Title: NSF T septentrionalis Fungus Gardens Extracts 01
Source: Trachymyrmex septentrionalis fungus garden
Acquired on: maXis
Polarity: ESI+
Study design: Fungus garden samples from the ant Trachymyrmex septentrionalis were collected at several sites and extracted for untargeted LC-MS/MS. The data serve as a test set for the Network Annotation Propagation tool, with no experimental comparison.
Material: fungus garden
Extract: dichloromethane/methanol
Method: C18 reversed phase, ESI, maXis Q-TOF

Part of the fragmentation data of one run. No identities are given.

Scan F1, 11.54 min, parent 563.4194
dominant at m/z 505.459.
major at m/z 561.456 561.506.
minor at m/z 166.037 186.088 248.163 262.217 280.994 311.314 413.156 440.022 469.307 487.367 497.425 506.452 506.552 515.323 518.450 546.488 556.308 560.525 561.318.

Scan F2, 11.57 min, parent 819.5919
dominant at m/z 819.593.
major at m/z 817.584.
minor at m/z 270.107 298.157 309.280 313.196 379.213 423.372 437.217 550.408 551.242 579.363 662.532 705.499 706.533 815.646 816.620 817.404.
trace at m/z 262.152 273.178 663.529 682.532.

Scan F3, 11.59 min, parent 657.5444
dominant at m/z 379.246.
minor at m/z 174.014 181.166 253.191 280.236 296.250 377.232 380.248 381.247 388.255 434.252 546.376 597.499 597.562 637.512 654.578 654.643 655.528.
trace at m/z 199.093 308.222 523.470 534.891.

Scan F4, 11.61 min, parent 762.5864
dominant at m/z 705.498 762.588.
major at m/z 453.222 579.359 606.487 650.468 706.505.
minor at m/z 349.232 382.222 448.336 492.326 494.341 496.361 520.319 580.361 604.464 607.464 707.519 719.508 742.580 759.599.
trace at m/z 337.240.

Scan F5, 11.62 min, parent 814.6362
dominant at m/z 295.080.
major at m/z 249.076 313.089 323.158 369.149 797.564.
minor at m/z 185.119 251.087 262.257 285.102 293.062 294.070 311.084 314.101 315.097 324.145 351.147 370.163 385.216 579.352 660.517 705.447.

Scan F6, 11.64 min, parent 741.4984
dominant at m/z 741.498.
minor at m/z 195.002 392.283 454.226.
trace at m/z 239.114 249.072 347.296 352.249 360.182 391.282 423.361 482.335 487.299 544.484 551.504 552.508 573.494 643.516 720.501 721.540 725.560 739.490.

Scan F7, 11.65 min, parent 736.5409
dominant at m/z 719.515.
major at m/z 579.361 593.369 720.522.
minor at m/z 189.163 236.128 311.176 453.222 467.229 467.260 546.488 563.366 594.378 596.383 619.525 705.518 721.513 722.535 732.544 733.558 733.607 734.575.

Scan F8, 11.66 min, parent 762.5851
dominant at m/z 762.586.
major at m/z 579.362 650.464 705.497.
minor at m/z 233.196 334.202 392.274 433.298 435.317 448.340 453.216 492.332 494.358 495.358 580.358 604.461 606.474 651.452 706.499 719.509 759.562 760.587.

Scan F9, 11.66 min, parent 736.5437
dominant at m/z 719.520.
major at m/z 593.380 720.516.
minor at m/z 339.280 420.389 453.220 579.358 594.373 679.561 680.542 720.003 721.521 732.823 734.612 734.953.
trace at m/z 189.126 254.220 423.365 551.512 723.057 733.548 734.477.

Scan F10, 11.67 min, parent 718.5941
dominant at m/z 579.357 705.501 718.591.
minor at m/z 453.217 454.220 593.377.
trace at m/z 195.004 377.315 505.273 580.351 580.385 594.387 706.507 716.554.

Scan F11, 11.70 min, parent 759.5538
dominant at m/z 349.235 433.310 759.553.
major at m/z 434.313 606.478 650.461.
minor at m/z 194.997 240.163 317.198 346.274 350.245 362.163 377.341 378.324 448.343 520.342 549.355 566.444 651.475 705.513 757.556 757.583.

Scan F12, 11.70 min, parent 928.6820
dominant at m/z 928.680.
major at m/z 867.669 926.669.
minor at m/z 265.134 349.105 362.160 363.165 392.288 393.236 427.783 570.226 595.943 619.260 642.526 649.270 649.457 866.674 868.670 925.546 925.594 925.707 926.565.

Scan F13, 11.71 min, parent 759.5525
dominant at m/z 433.307 759.553.
major at m/z 349.235 434.313.
minor at m/z 195.007 350.241 377.324 378.330 435.322 492.334 493.324 494.346 503.109 606.482 650.468 651.458 705.508 741.541 742.544 757.486 757.563 757.628.

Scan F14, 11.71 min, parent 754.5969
dominant at m/z 377.321.
major at m/z 433.312.
minor at m/z 179.143 189.128 191.189 204.178 213.107 213.164 245.104 251.180 349.228 378.326 413.323 418.985 432.435 561.480 578.501 605.448 606.453 675.497 706.508 752.587.

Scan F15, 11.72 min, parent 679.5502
dominant at m/z 679.549.
major at m/z 677.573.
minor at m/z 217.124 263.236 267.206 323.260 324.260 337.228 379.281 422.441 495.270 505.320 515.453 551.332 552.336 607.378 608.394 663.458 676.542 676.577 677.428 677.953.

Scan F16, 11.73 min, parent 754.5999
dominant at m/z 377.321.
major at m/z 378.323.
minor at m/z 213.162 251.181 253.199 268.178 349.233 379.332 393.314 433.313 751.579 752.590.
trace at m/z 241.197 245.106 270.208 293.222 370.171 420.015 451.325 463.404 566.506 613.432.

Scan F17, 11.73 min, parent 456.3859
dominant at m/z 456.386.
minor at m/z 189.064 190.092 412.403.
trace at m/z 192.106 395.160 424.350.

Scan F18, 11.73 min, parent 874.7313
dominant at m/z 309.278 311.294.
minor at m/z 209.998 241.141 271.185 310.276 312.303 328.194 351.158 353.312 356.335 447.200 479.305 588.458 592.301 597.231 640.596 857.731 871.581 871.702 872.571 872.646.

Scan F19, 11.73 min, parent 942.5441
dominant at m/z 699.279.
major at m/z 700.273.
minor at m/z 259.204 260.138 285.195 405.035 537.219 555.237 558.224 570.219 581.204 613.251 698.262 701.282 711.442 815.553 838.525 908.515 923.560 940.509 940.689 942.539.

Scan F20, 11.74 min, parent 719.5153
dominant at m/z 579.363 705.497.
major at m/z 453.219 580.363 593.374 706.514 719.517.
minor at m/z 215.143 231.137 253.127 327.084 371.247 411.364 454.225 467.250 525.240 563.460 573.522 658.570 706.427 716.576 717.449.

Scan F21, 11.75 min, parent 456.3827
dominant at m/z 456.383.
minor at m/z 190.089 202.991 372.222 413.253 438.394 453.482.
trace at m/z 190.112 395.364 453.358 454.396.

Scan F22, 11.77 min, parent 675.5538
dominant at m/z 675.552.
trace at m/z 203.018 227.144 233.110 237.186 253.103 255.150 342.238 403.253 432.240 445.135 447.288 459.270 549.244 617.551 641.516 663.435 672.549 672.641 673.542 673.587 673.664.

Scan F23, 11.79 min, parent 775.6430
dominant at m/z 775.642.
minor at m/z 719.514 773.617.
trace at m/z 196.005 258.250 286.006 299.062 355.073 379.257 381.184 429.090 497.268 558.463 573.424 575.468 579.360 593.360 720.520 759.697 772.615 773.548 773.738.

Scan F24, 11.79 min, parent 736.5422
dominant at m/z 719.514.
major at m/z 593.372 676.585 677.591 720.522.
minor at m/z 453.221 467.233 579.359 580.374 594.381 595.373 678.584 697.531 698.537 721.516 733.632 734.641.
trace at m/z 435.329 734.545.

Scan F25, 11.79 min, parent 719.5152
dominant at m/z 579.359 705.499.
major at m/z 327.077 453.216 593.383.
minor at m/z 177.123 195.002 247.133 275.218 375.236 397.392 406.291 454.215 555.362 580.368 594.375 597.504 617.470 670.457 681.536 687.514 706.501.

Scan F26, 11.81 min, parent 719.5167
dominant at m/z 579.357 705.499 719.515.
major at m/z 195.002 327.078 580.361 593.375.
minor at m/z 219.170 253.158 309.162 328.080 419.208 453.223 454.235 467.244 468.246 594.387 595.383 706.506 717.447 717.502 717.568.

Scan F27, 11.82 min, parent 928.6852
dominant at m/z 928.683.
major at m/z 925.541 926.547.
minor at m/z 628.265 907.539 926.666.
trace at m/z 291.174 325.129 360.021 362.161 363.158 380.169 381.175 541.232 551.239 597.241 598.249 627.267 629.266 869.655 908.537 925.713.

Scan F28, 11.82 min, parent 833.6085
dominant at m/z 833.609.
major at m/z 831.601.
minor at m/z 267.087 285.096 391.279 719.516 721.490 773.593 797.625 829.638 830.543.
trace at m/z 265.065 284.079 286.100 309.178 348.186 554.283 691.002 720.473 774.590 798.613 831.693.

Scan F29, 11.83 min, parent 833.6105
dominant at m/z 833.608.
major at m/z 285.096.
minor at m/z 267.086 268.089 773.589 831.594 831.693.
trace at m/z 207.124 286.098 355.203 579.365 681.708 705.518 707.529 719.521 721.488 722.516 774.598 797.605 797.653 798.634 831.404.

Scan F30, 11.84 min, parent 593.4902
dominant at m/z 315.192.
major at m/z 591.501.
minor at m/z 316.194 317.193 462.396 534.245 559.479 591.553.
trace at m/z 268.099 294.019 379.349 407.373 526.400 533.003 537.236 545.049 557.508 575.448 591.361.
